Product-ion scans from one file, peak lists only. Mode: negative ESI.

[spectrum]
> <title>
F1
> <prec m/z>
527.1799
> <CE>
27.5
m/z | rel_int
71.0125 | 0.065
78.9846 | 0.053
79.9560 | 0.075
80.9639 | 0.556
94.9796 | 0.130
152.9853 | 0.069
164.9854 | 0.105
183.1383 | 0.055
225.0069 | 0.198
527.1800 | 1.000

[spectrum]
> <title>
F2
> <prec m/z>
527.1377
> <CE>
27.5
m/z | rel_int
78.9577 | 0.324
110.9841 | 0.572
152.9950 | 0.048
185.0212 | 1.000
185.0923 | 0.233

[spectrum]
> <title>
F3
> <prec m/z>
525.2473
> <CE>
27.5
m/z | rel_int
59.0125 | 0.156
71.0125 | 0.096
85.0281 | 0.096
109.0284 | 0.075
113.0232 | 0.059
171.1017 | 0.048
211.1334 | 0.117
327.2173 | 1.000
328.2199 | 0.080
525.2549 | 0.075

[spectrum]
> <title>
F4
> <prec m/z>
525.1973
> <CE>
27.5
m/z | rel_int
109.0283 | 0.342
135.0077 | 0.098
153.0183 | 1.000

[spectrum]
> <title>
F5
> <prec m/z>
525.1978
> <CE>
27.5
m/z | rel_int
108.0206 | 0.592
109.0287 | 0.119
152.0106 | 1.000
153.0187 | 0.066
165.1275 | 0.043
183.1383 | 0.225
507.1868 | 0.098
525.1976 | 0.877

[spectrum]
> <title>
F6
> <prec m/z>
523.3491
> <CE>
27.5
m/z | rel_int
59.0125 | 0.151
71.0125 | 0.231
73.0282 | 0.093
83.0125 | 0.063
85.0282 | 0.154
101.0232 | 0.188
111.0077 | 0.046
113.0233 | 0.092
361.2957 | 0.160
523.3486 | 1.000

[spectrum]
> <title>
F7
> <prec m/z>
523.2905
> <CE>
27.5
m/z | rel_int
133.0284 | 0.224
134.0364 | 0.098
135.0441 | 0.472
137.0233 | 0.064
161.0234 | 0.874
179.0341 | 0.227
287.2233 | 0.071
431.2434 | 0.323
449.2543 | 0.148
523.2909 | 1.000

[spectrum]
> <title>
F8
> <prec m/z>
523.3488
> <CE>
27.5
m/z | rel_int
59.0125 | 0.198
71.0125 | 0.276
73.0282 | 0.110
85.0282 | 0.164
89.0231 | 0.067
101.0232 | 0.228
113.0232 | 0.121
361.2957 | 0.169
375.2737 | 0.078
523.3489 | 1.000

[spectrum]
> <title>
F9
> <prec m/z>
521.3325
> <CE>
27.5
m/z | rel_int
59.0125 | 0.219
71.0125 | 0.298
73.0281 | 0.133
85.0282 | 0.193
101.0232 | 0.286
113.0233 | 0.121
229.1802 | 0.121
359.2801 | 0.084
391.2335 | 0.160
521.3331 | 1.000

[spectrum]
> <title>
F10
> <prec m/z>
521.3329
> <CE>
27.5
m/z | rel_int
59.0125 | 0.190
71.0125 | 0.264
73.0281 | 0.096
83.0125 | 0.066
85.0282 | 0.171
101.0232 | 0.225
113.0232 | 0.119
271.1912 | 0.053
359.2801 | 0.191
521.3320 | 1.000

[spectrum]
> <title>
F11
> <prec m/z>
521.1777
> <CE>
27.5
m/z | rel_int
59.0125 | 0.095
71.0126 | 0.097
297.1243 | 0.234
355.1295 | 0.346
399.1198 | 0.119
401.1334 | 0.099
431.1455 | 1.000
432.1487 | 0.114
461.1559 | 0.111
521.1721 | 0.307

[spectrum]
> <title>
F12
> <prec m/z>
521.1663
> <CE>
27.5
m/z | rel_int
59.0125 | 0.172
71.0126 | 0.185
93.0334 | 0.771
99.0076 | 0.172
101.0232 | 0.207
121.0285 | 0.526
137.0234 | 0.704
197.0601 | 0.135
227.0709 | 1.000
413.1089 | 0.316

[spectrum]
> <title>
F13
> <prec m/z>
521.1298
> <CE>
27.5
m/z | rel_int
59.0125 | 0.111
71.0125 | 0.127
101.0232 | 0.078
109.0283 | 0.696
135.0076 | 0.080
153.0183 | 1.000
190.0262 | 0.236
205.0499 | 0.229
367.1030 | 0.189
521.1290 | 0.175

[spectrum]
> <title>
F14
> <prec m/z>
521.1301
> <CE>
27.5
m/z | rel_int
59.0124 | 0.219
108.0204 | 0.715
109.0284 | 0.282
149.0233 | 0.187
152.0105 | 0.923
153.0185 | 0.431
190.0267 | 0.239
205.0499 | 0.187
299.0557 | 0.176
521.1297 | 1.000

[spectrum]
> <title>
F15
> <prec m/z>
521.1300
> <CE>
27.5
m/z | rel_int
108.0205 | 0.627
109.0285 | 0.175
149.0233 | 0.175
152.0105 | 0.762
153.0184 | 0.295
190.0263 | 0.204
191.0342 | 0.127
205.0499 | 0.149
353.0875 | 0.118
521.1297 | 1.000

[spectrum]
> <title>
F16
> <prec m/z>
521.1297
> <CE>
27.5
m/z | rel_int
108.0205 | 0.494
109.0285 | 0.165
149.0235 | 0.141
152.0105 | 0.682
153.0185 | 0.273
164.0471 | 0.102
190.0263 | 0.177
205.0501 | 0.122
353.0871 | 0.104
521.1298 | 1.000

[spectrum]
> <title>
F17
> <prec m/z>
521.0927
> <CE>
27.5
m/z | rel_int
107.0127 | 0.174
108.0205 | 0.247
109.0283 | 0.732
151.0027 | 0.621
152.0106 | 0.416
153.0183 | 1.000
163.0027 | 0.332
206.9928 | 0.204
317.0299 | 0.662
521.0948 | 0.311

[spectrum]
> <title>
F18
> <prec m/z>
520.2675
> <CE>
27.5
m/z | rel_int
78.9577 | 0.467
96.9684 | 0.069
152.9948 | 1.000
433.2355 | 0.228
520.2670 | 0.045

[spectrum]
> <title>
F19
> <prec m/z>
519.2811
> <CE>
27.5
m/z | rel_int
59.0125 | 1.000
71.0125 | 0.091
85.0282 | 0.060
101.0231 | 0.050
113.0233 | 0.088
152.0706 | 0.041
285.0407 | 0.043
315.0865 | 0.053
399.2375 | 0.106

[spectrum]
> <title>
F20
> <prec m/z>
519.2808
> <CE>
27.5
m/z | rel_int
59.0125 | 1.000
71.0125 | 0.076
101.0232 | 0.064
399.2387 | 0.081
417.2491 | 0.093

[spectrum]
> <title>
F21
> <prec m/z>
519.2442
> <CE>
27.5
m/z | rel_int
59.0125 | 0.385
71.0125 | 0.098
89.0230 | 0.045
101.0231 | 0.066
195.1383 | 0.105
205.1227 | 0.083
223.1333 | 1.000
224.1370 | 0.050
253.0925 | 0.159
459.2234 | 0.083

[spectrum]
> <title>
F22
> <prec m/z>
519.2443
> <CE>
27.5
m/z | rel_int
59.0125 | 0.609
71.0125 | 0.209
101.0231 | 0.177
190.0262 | 0.208
255.0299 | 0.176
271.0246 | 0.965
299.0194 | 1.000
300.0268 | 0.968
314.0426 | 0.206
315.0508 | 0.751

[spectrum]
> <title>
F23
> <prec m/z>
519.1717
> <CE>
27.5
m/z | rel_int
59.0125 | 0.212
71.0125 | 0.172
89.0231 | 0.114
149.0236 | 0.267
164.0470 | 0.251
175.0030 | 0.333
190.0265 | 0.681
205.0500 | 1.000
223.0607 | 0.916
519.1738 | 0.188

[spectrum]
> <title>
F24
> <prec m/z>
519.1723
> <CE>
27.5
m/z | rel_int
59.0125 | 0.798
71.0125 | 0.452
73.0282 | 0.184
85.0282 | 0.196
89.0231 | 0.253
101.0232 | 0.328
103.0389 | 0.243
125.0234 | 0.316
151.0391 | 1.000
163.0603 | 0.260

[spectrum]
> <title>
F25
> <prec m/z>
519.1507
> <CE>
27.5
m/z | rel_int
59.0125 | 0.565
71.0125 | 0.262
89.0232 | 0.149
101.0233 | 0.177
113.0232 | 0.104
151.0028 | 0.132
285.0404 | 0.731
300.0638 | 0.613
315.0874 | 1.000
357.2642 | 0.123

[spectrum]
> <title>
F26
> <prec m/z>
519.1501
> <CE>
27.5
m/z | rel_int
59.0125 | 0.662
71.0125 | 0.278
89.0231 | 0.158
101.0232 | 0.193
113.0232 | 0.129
151.0027 | 0.114
161.0233 | 0.114
285.0403 | 0.737
300.0637 | 0.607
315.0872 | 1.000

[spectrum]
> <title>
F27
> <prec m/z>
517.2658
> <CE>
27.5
m/z | rel_int
59.0125 | 1.000
71.0125 | 0.180
73.0282 | 0.212
83.0126 | 0.066
89.0231 | 0.062
101.0232 | 0.263
113.0234 | 0.084
119.0339 | 0.051
149.0445 | 0.044
161.0446 | 0.095

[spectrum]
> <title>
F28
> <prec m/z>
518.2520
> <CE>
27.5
m/z | rel_int
78.9577 | 0.441
96.9684 | 0.057
152.9948 | 1.000
431.2197 | 0.206

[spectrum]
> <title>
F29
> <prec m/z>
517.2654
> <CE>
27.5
m/z | rel_int
59.0125 | 1.000

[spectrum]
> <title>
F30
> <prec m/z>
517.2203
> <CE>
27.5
m/z | rel_int
59.0125 | 1.000
71.0125 | 0.280
85.0282 | 0.285
101.0233 | 0.134
113.0234 | 0.230
175.0390 | 0.197
191.0552 | 0.161
267.0721 | 0.201
337.0933 | 0.138
517.2203 | 0.166

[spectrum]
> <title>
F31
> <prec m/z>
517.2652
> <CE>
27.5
m/z | rel_int
59.0125 | 1.000
71.0125 | 0.055
73.0281 | 0.044
101.0231 | 0.052

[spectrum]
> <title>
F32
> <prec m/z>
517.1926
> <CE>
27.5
m/z | rel_int
59.0125 | 0.322
71.0125 | 0.233
75.0074 | 0.124
85.0282 | 0.271
87.0074 | 0.105
113.0232 | 0.322
208.0007 | 0.085
249.0614 | 0.172
267.0718 | 0.675
517.1916 | 1.000

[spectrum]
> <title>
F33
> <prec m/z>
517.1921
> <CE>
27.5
m/z | rel_int
59.0125 | 1.000
71.0125 | 0.274
75.0074 | 0.142
85.0282 | 0.251
99.0076 | 0.121
113.0232 | 0.304
249.0613 | 0.369
267.0720 | 0.304
309.0821 | 0.111
517.1890 | 0.584

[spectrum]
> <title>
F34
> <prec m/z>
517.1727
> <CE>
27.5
m/z | rel_int
59.0125 | 0.137
119.0129 | 0.082
147.0079 | 0.060
149.0235 | 0.125
164.0471 | 0.132
175.0030 | 0.433
190.0265 | 1.000
205.0501 | 0.941
223.0607 | 0.284
517.1716 | 0.475

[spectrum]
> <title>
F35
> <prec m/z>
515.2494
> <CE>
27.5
m/z | rel_int
57.0332 | 0.601
59.0125 | 1.000
71.0125 | 0.223
73.0283 | 0.075
85.0282 | 0.137
99.0439 | 0.690
101.0231 | 0.268
113.0232 | 0.114
125.0233 | 0.321
371.2069 | 0.278

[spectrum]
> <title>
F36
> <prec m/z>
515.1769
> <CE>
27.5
m/z | rel_int
59.0125 | 0.265
71.0125 | 0.212
85.0282 | 0.198
89.0231 | 0.169
101.0231 | 0.155
149.0235 | 0.143
191.0547 | 0.242
205.0500 | 0.151
309.1188 | 1.000
515.1780 | 0.370

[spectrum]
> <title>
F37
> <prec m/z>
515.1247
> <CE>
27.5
m/z | rel_int
59.0125 | 0.595
71.0124 | 0.384
89.0233 | 0.487
101.0234 | 0.184
113.0234 | 0.406
119.0338 | 0.209
173.0450 | 0.183
173.0924 | 0.384
179.0551 | 0.199
341.1091 | 1.000

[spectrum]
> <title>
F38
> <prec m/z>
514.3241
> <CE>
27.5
m/z | rel_int
61.9870 | 1.000

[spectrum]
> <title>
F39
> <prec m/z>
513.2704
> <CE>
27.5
m/z | rel_int
59.0125 | 0.707
71.0125 | 0.050
101.0232 | 0.046
113.0232 | 0.061
165.1276 | 0.147
247.2063 | 0.070
273.1862 | 0.044
291.1966 | 1.000
292.1999 | 0.093
333.2075 | 0.045

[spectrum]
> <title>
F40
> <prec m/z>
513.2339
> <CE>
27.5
m/z | rel_int
57.0332 | 0.847
59.0125 | 1.000
71.0125 | 0.402
89.0231 | 0.225
99.0439 | 0.854
101.0232 | 0.432
113.0232 | 0.227
125.0233 | 0.460
134.0362 | 0.231
173.0446 | 0.608

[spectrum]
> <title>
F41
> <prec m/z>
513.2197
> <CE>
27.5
m/z | rel_int
99.0187 | 0.155
140.0329 | 0.116
141.0408 | 1.000
173.0448 | 0.052
183.1382 | 0.063
303.0943 | 0.327
513.2197 | 0.463

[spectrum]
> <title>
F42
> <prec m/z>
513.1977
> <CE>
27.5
m/z | rel_int
59.0125 | 0.178
71.0125 | 0.137
89.0231 | 0.091
99.0803 | 0.107
101.0232 | 0.078
145.0860 | 0.364
149.0234 | 0.378
164.0469 | 0.256
223.0606 | 0.348
307.1396 | 1.000

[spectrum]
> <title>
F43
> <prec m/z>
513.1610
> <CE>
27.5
m/z | rel_int
57.0332 | 0.185
71.0125 | 0.072
83.0126 | 0.089
85.0282 | 1.000
101.0232 | 0.047
111.0076 | 0.246
129.0182 | 0.475
134.0363 | 0.081
205.0346 | 0.296

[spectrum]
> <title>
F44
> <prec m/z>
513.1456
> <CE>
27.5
m/z | rel_int
59.0125 | 0.470
71.0125 | 0.579
85.0282 | 0.388
113.0231 | 0.445
131.0339 | 0.113
201.0393 | 0.090
245.0666 | 0.079
381.1045 | 0.084
453.1228 | 0.304
513.1459 | 1.000

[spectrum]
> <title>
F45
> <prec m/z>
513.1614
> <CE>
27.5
m/z | rel_int
57.0332 | 0.179
59.0125 | 0.084
71.0125 | 0.080
83.0126 | 0.084
85.0282 | 1.000
101.0232 | 0.071
111.0076 | 0.277
129.0183 | 0.510
134.0363 | 0.097
205.0346 | 0.278

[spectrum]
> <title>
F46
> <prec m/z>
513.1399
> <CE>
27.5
m/z | rel_int
119.0491 | 0.288
134.0363 | 0.504
145.0285 | 0.369
155.0340 | 0.405
163.0391 | 0.270
173.0446 | 1.000
193.0498 | 0.439
319.0820 | 0.375
349.0927 | 0.491
513.1387 | 0.237

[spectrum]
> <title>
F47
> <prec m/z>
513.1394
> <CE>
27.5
m/z | rel_int
93.0333 | 0.242
119.0491 | 0.230
134.0362 | 0.390
145.0285 | 0.222
155.0340 | 0.264
163.0392 | 0.234
173.0446 | 1.000
193.0498 | 0.360
319.0820 | 0.210
349.0924 | 0.362

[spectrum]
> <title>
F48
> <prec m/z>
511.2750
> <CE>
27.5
m/z | rel_int
59.0125 | 0.627
71.0125 | 0.407
73.0282 | 0.186
83.0125 | 0.140
85.0282 | 0.261
101.0232 | 0.421
113.0232 | 0.197
161.0448 | 0.136
305.1967 | 0.710
451.2545 | 1.000

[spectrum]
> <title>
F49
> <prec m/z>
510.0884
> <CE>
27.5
m/z | rel_int
61.9870 | 0.087
284.0326 | 0.465
285.0402 | 1.000
286.0435 | 0.064
447.0929 | 0.991
448.0958 | 0.098

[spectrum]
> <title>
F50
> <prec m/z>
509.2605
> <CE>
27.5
m/z | rel_int
59.0125 | 1.000
71.0125 | 0.391
73.0281 | 0.275
85.0281 | 0.171
89.0231 | 0.287
101.0232 | 0.539
103.0388 | 0.197
163.0603 | 0.761
205.0710 | 0.272
449.2378 | 0.186

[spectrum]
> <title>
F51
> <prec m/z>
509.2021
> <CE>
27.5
m/z | rel_int
93.0333 | 0.505
137.0233 | 1.000

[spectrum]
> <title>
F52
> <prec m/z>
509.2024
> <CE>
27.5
m/z | rel_int
59.0125 | 0.102
119.0126 | 0.061
147.0076 | 0.062
149.0234 | 0.118
164.0468 | 0.122
175.0028 | 0.383
190.0264 | 1.000
205.0500 | 0.927
223.0605 | 0.257
509.2024 | 0.600

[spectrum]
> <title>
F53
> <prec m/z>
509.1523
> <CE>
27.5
m/z | rel_int
99.0188 | 0.165
140.0330 | 0.165
141.0408 | 1.000
149.0234 | 0.099
190.0263 | 0.196
205.0499 | 0.248
223.0608 | 0.093
303.0945 | 0.263
367.1030 | 0.190
509.1519 | 0.283

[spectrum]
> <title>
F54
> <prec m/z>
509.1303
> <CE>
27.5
m/z | rel_int
87.0439 | 0.096
111.0076 | 0.074
139.0026 | 0.079
140.0105 | 0.777
155.0341 | 1.000
509.1290 | 0.135

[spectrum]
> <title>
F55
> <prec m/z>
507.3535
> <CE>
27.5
m/z | rel_int
59.0125 | 0.183
71.0125 | 0.351
73.0282 | 0.131
83.0125 | 0.076
85.0282 | 0.196
101.0232 | 0.300
113.0232 | 0.124
161.0446 | 0.095
345.3002 | 0.083
507.3534 | 1.000

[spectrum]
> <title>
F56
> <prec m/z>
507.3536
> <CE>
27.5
m/z | rel_int
59.0125 | 0.516
71.0125 | 0.712
73.0282 | 0.184
85.0282 | 0.313
89.0231 | 0.224
101.0232 | 0.513
113.0232 | 0.310
161.0446 | 0.287
345.3005 | 0.226
507.3531 | 1.000

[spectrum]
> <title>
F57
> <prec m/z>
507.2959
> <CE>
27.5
m/z | rel_int
117.0335 | 0.208
119.0491 | 0.315
145.0285 | 1.000
146.0318 | 0.042
163.0392 | 0.214
287.2228 | 0.081
415.2488 | 0.143
433.2593 | 0.155
507.2962 | 0.596

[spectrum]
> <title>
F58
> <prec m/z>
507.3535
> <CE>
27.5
m/z | rel_int
59.0125 | 0.160
71.0125 | 0.315
73.0282 | 0.125
83.0125 | 0.082
85.0282 | 0.193
101.0232 | 0.276
113.0232 | 0.121
161.0445 | 0.068
345.3007 | 0.083
507.3535 | 1.000

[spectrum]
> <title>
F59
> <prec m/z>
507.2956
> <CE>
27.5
m/z | rel_int
117.0334 | 0.218
119.0491 | 0.339
145.0285 | 1.000
163.0391 | 0.226
287.2228 | 0.083
415.2487 | 0.135
433.2592 | 0.199
507.2960 | 0.649

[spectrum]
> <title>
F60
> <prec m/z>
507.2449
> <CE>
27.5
m/z | rel_int
59.0125 | 0.155
71.0126 | 0.066
101.0233 | 0.057
183.1383 | 0.061
211.1334 | 1.000
212.1366 | 0.060
253.0929 | 0.108
447.2231 | 0.060

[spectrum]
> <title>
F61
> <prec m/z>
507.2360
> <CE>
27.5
m/z | rel_int
59.0125 | 0.628
71.0125 | 0.492
85.0284 | 0.250
89.0230 | 0.157
101.0233 | 0.349
113.0231 | 0.199
161.0439 | 0.145
197.1176 | 0.375
309.2067 | 1.000
345.3002 | 0.238

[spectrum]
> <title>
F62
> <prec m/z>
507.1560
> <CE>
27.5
m/z | rel_int
75.0073 | 0.066
87.0074 | 0.226
105.0181 | 0.196
165.0395 | 1.000

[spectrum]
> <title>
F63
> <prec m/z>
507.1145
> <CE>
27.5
m/z | rel_int
59.0125 | 0.136
123.0077 | 0.271
124.0156 | 0.168
125.0233 | 0.470
134.0362 | 0.096
149.9949 | 0.228
168.0055 | 0.561
313.0565 | 0.166
331.0669 | 1.000
507.1125 | 0.152

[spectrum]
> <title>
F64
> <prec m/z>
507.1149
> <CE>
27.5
m/z | rel_int
123.0076 | 0.075
124.0155 | 0.210
125.0233 | 0.378
134.0363 | 0.074
149.9949 | 0.334
160.0157 | 0.111
168.0055 | 0.586
175.0391 | 0.147
331.0669 | 0.185
507.1135 | 1.000

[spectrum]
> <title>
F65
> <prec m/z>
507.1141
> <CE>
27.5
m/z | rel_int
123.0077 | 0.247
124.0157 | 0.131
125.0234 | 0.347
134.0364 | 0.065
149.9949 | 0.180
167.0341 | 0.062
168.0055 | 0.458
313.0563 | 0.134
331.0669 | 1.000
507.1136 | 0.182

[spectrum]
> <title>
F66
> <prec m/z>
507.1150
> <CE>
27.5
m/z | rel_int
59.0125 | 0.107
71.0125 | 0.132
85.0282 | 0.079
89.0231 | 0.055
93.0333 | 0.539
101.0232 | 0.077
113.0233 | 0.088
137.0234 | 1.000
249.0612 | 0.104
369.0822 | 0.097

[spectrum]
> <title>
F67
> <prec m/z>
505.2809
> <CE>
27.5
m/z | rel_int
59.0125 | 0.050
117.0334 | 0.220
119.0491 | 0.318
145.0284 | 1.000
163.0391 | 0.246
271.2278 | 0.053
285.2067 | 0.097
413.2322 | 0.147
431.2431 | 0.172
505.2805 | 0.606

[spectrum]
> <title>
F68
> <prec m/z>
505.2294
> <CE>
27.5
m/z | rel_int
59.0125 | 0.452
71.0125 | 0.432
85.0282 | 0.406
113.0232 | 0.524
165.1275 | 1.000
197.1540 | 0.194
241.1440 | 0.414
263.0771 | 0.254
281.0877 | 0.540
505.2285 | 0.512

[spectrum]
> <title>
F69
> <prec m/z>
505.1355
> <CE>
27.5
m/z | rel_int
59.0125 | 0.280
108.0205 | 0.657
134.0363 | 0.265
152.0105 | 1.000
160.0156 | 0.461
163.0392 | 0.264
175.0029 | 0.274
175.0390 | 0.646
300.0275 | 0.426
301.0352 | 0.489

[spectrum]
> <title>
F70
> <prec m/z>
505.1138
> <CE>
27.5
m/z | rel_int
121.0284 | 1.000
313.0716 | 0.053
417.0975 | 0.098
505.1142 | 0.076

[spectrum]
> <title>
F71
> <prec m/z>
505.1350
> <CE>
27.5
m/z | rel_int
59.0125 | 0.230
68.9969 | 0.439
73.0281 | 0.242
99.0075 | 1.000
108.0205 | 0.209
125.0233 | 0.348
135.0078 | 0.287
152.0104 | 0.484
243.0657 | 0.772
405.1185 | 0.412

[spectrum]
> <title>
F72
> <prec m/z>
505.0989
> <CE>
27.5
m/z | rel_int
109.0283 | 0.169
139.0027 | 0.119
149.0234 | 0.148
151.0026 | 0.334
153.0183 | 0.153
181.0134 | 0.122
193.0133 | 0.237
300.0271 | 0.228
301.0350 | 1.000
505.0976 | 0.495

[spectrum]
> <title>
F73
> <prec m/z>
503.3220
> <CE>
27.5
m/z | rel_int
59.0125 | 1.000
71.0125 | 0.505
85.0282 | 0.172
89.0231 | 0.269
101.0232 | 0.382
113.0232 | 0.203
119.0338 | 0.119
161.0445 | 0.129
341.2689 | 0.117
503.3226 | 0.231

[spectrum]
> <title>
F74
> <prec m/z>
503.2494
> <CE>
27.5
m/z | rel_int
59.0125 | 1.000
71.0125 | 0.265
85.0283 | 0.163
89.0231 | 0.098
99.0076 | 0.064
101.0230 | 0.142
113.0232 | 0.126
151.0386 | 0.064
163.0387 | 0.064
359.2801 | 0.081

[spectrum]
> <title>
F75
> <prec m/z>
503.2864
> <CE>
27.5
m/z | rel_int
59.0125 | 1.000
71.0125 | 0.346
73.0281 | 0.062
85.0282 | 0.136
89.0231 | 0.182
101.0232 | 0.253
113.0232 | 0.151
119.0339 | 0.095
161.0447 | 0.092
341.2691 | 0.079

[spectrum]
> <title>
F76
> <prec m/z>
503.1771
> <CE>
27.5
m/z | rel_int
59.0125 | 0.141
71.0125 | 0.106
89.0232 | 0.081
149.0234 | 0.205
164.0470 | 0.259
175.0028 | 0.268
190.0264 | 0.816
205.0500 | 1.000
223.0607 | 0.662
503.1781 | 0.261

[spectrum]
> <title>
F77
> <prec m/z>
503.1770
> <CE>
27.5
m/z | rel_int
59.0125 | 0.101
71.0125 | 0.095
89.0232 | 0.084
149.0233 | 0.176
164.0470 | 0.204
175.0028 | 0.278
190.0263 | 0.849
205.0499 | 1.000
223.0606 | 0.536
503.1783 | 0.282

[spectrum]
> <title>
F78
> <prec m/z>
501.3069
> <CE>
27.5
m/z | rel_int
59.0125 | 1.000
71.0125 | 0.054
113.0233 | 0.046
279.2327 | 0.902
280.2363 | 0.058

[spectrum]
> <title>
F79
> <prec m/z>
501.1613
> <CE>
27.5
m/z | rel_int
93.0333 | 0.198
119.0491 | 0.112
149.0235 | 0.247
163.0391 | 0.143
164.0471 | 0.205
191.0553 | 0.321
193.0134 | 0.216
208.0371 | 0.443
223.0606 | 1.000
327.0871 | 0.725

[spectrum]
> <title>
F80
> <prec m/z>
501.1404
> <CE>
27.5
m/z | rel_int
91.0177 | 0.159
93.0333 | 0.359
119.0491 | 0.233
135.0077 | 0.410
153.0183 | 0.374
173.0448 | 0.158
191.0554 | 1.000
265.0870 | 0.160
327.0871 | 0.819
501.1405 | 0.168

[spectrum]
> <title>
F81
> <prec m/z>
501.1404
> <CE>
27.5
m/z | rel_int
119.0492 | 1.000
134.0364 | 0.063
160.0157 | 0.138
161.0236 | 0.149
163.0392 | 0.514
175.0392 | 0.171
177.0549 | 0.143
193.0499 | 0.070
323.0771 | 0.162
337.0928 | 0.125

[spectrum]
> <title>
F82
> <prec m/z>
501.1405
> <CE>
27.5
m/z | rel_int
93.0333 | 0.245
119.0491 | 0.151
143.0492 | 0.117
160.0157 | 0.114
173.0446 | 0.201
175.0392 | 0.140
191.0554 | 0.331
193.0498 | 0.145
265.0870 | 0.144
327.0871 | 1.000

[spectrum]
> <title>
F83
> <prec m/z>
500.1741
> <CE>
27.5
m/z | rel_int
72.0079 | 0.065
99.0076 | 0.393
158.0562 | 1.000

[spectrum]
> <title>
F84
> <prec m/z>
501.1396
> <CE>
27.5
m/z | rel_int
59.0125 | 0.119
119.0491 | 1.000
160.0156 | 0.141
161.0234 | 0.132
163.0391 | 0.481
175.0391 | 0.176
177.0548 | 0.146
193.0499 | 0.064
323.0769 | 0.153
337.0928 | 0.107

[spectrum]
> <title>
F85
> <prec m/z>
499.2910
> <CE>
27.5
m/z | rel_int
59.0125 | 1.000
71.0124 | 0.042
113.0235 | 0.042
277.2170 | 0.786
278.2205 | 0.068

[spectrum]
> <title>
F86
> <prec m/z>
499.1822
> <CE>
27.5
m/z | rel_int
59.0125 | 0.330
71.0126 | 0.213
85.0283 | 0.119
89.0232 | 0.179
101.0232 | 0.128
113.0233 | 0.141
134.0364 | 0.161
193.0500 | 0.129
323.1347 | 1.000
499.1790 | 0.115

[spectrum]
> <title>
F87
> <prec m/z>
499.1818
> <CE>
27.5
m/z | rel_int
85.0282 | 0.190
87.0439 | 0.108
108.0205 | 0.624
109.0285 | 0.192
129.0183 | 0.069
152.0106 | 0.983
153.0184 | 0.133
191.0555 | 0.124
315.0724 | 0.126
499.1823 | 1.000

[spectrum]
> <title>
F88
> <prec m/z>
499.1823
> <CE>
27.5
m/z | rel_int
59.0125 | 0.305
71.0125 | 0.190
85.0282 | 0.327
89.0231 | 0.171
101.0232 | 0.128
129.0182 | 0.141
134.0362 | 0.188
193.0498 | 0.140
235.0604 | 0.115
323.1344 | 1.000

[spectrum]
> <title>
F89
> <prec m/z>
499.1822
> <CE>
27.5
m/z | rel_int
59.0125 | 0.140
71.0125 | 0.116
85.0282 | 0.157
99.0075 | 0.099
121.0284 | 0.363
148.0519 | 1.000
163.0755 | 1.000
377.1448 | 0.075
457.1715 | 0.171
499.1815 | 0.190

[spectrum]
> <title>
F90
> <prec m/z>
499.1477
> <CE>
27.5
m/z | rel_int
78.9578 | 0.040
85.0282 | 0.073
96.9589 | 1.000
129.0187 | 0.044
223.0451 | 0.042

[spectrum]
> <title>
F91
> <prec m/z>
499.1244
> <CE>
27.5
m/z | rel_int
85.0282 | 1.000
119.0490 | 0.283
129.0182 | 0.400
135.0440 | 0.410
163.0391 | 0.533
173.0446 | 0.468
179.0341 | 0.371
191.0553 | 0.251
205.0340 | 0.218
353.0879 | 0.214

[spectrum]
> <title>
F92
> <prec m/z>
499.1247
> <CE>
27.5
m/z | rel_int
85.0282 | 0.524
119.0491 | 0.488
135.0441 | 0.765
155.0340 | 0.302
161.0235 | 0.348
163.0391 | 1.000
173.0446 | 0.858
179.0341 | 0.735
335.0768 | 0.304
353.0871 | 0.447

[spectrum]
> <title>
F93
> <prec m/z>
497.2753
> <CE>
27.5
m/z | rel_int
59.0125 | 0.512
71.0125 | 0.267
73.0281 | 0.220
83.0126 | 0.073
89.0231 | 0.077
101.0231 | 0.183
275.2012 | 0.083
293.2122 | 0.304
455.2643 | 0.148
497.2751 | 1.000

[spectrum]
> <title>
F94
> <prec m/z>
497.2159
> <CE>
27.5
m/z | rel_int
59.0125 | 0.825
71.0126 | 0.432
73.0281 | 0.246
83.0125 | 0.157
85.0282 | 0.335
101.0232 | 0.489
113.0227 | 0.204
291.1814 | 0.791
437.2385 | 1.000
497.2106 | 0.357

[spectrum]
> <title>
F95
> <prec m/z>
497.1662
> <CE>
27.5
m/z | rel_int
95.0126 | 0.078
123.0076 | 0.675
124.0156 | 0.281
125.0233 | 0.316
149.9949 | 0.275
167.0341 | 0.195
168.0055 | 0.594
269.0666 | 0.074
313.0563 | 0.369
497.1661 | 1.000

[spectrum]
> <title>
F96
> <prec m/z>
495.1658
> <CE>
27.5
m/z | rel_int
121.0284 | 0.198
135.0441 | 0.342
151.0026 | 0.147
161.0230 | 0.134
179.0340 | 0.229
194.0575 | 0.281
209.0812 | 1.000
270.0529 | 0.117
285.0409 | 0.541
287.0918 | 0.169

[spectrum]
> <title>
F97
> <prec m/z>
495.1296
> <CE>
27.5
m/z | rel_int
107.0126 | 0.176
135.0441 | 0.385
151.0026 | 0.465
164.0105 | 0.132
196.0004 | 0.129
199.0392 | 0.262
211.1330 | 0.129
285.0402 | 1.000
286.0470 | 0.228
495.1268 | 0.194

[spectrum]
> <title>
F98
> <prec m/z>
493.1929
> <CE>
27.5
m/z | rel_int
59.0125 | 0.425
71.0126 | 0.325
72.9918 | 1.000
85.0280 | 0.120
89.0232 | 0.312
99.0439 | 0.148
101.0232 | 0.229
113.0235 | 0.163
119.0336 | 0.154
493.1949 | 0.272

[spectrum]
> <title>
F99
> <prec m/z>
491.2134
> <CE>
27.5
m/z | rel_int
59.0125 | 0.247
71.0125 | 0.299
75.0074 | 0.252
85.0282 | 0.341
99.0076 | 0.138
113.0232 | 0.432
165.1276 | 0.527
249.0612 | 0.390
267.0718 | 1.000
491.2131 | 0.665

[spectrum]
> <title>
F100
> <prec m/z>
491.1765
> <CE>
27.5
m/z | rel_int
59.0125 | 0.447
71.0125 | 0.158
75.0073 | 0.118
85.0282 | 0.148
99.0076 | 0.070
113.0232 | 0.176
137.0961 | 0.063
249.0614 | 0.158
267.0720 | 0.104
491.1767 | 1.000

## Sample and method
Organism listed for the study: Wisteria sinensis
Acquired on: Q Exactive
Project: Reference metabolome of Wisteria sinensis, several tissues, redundant spectra removed
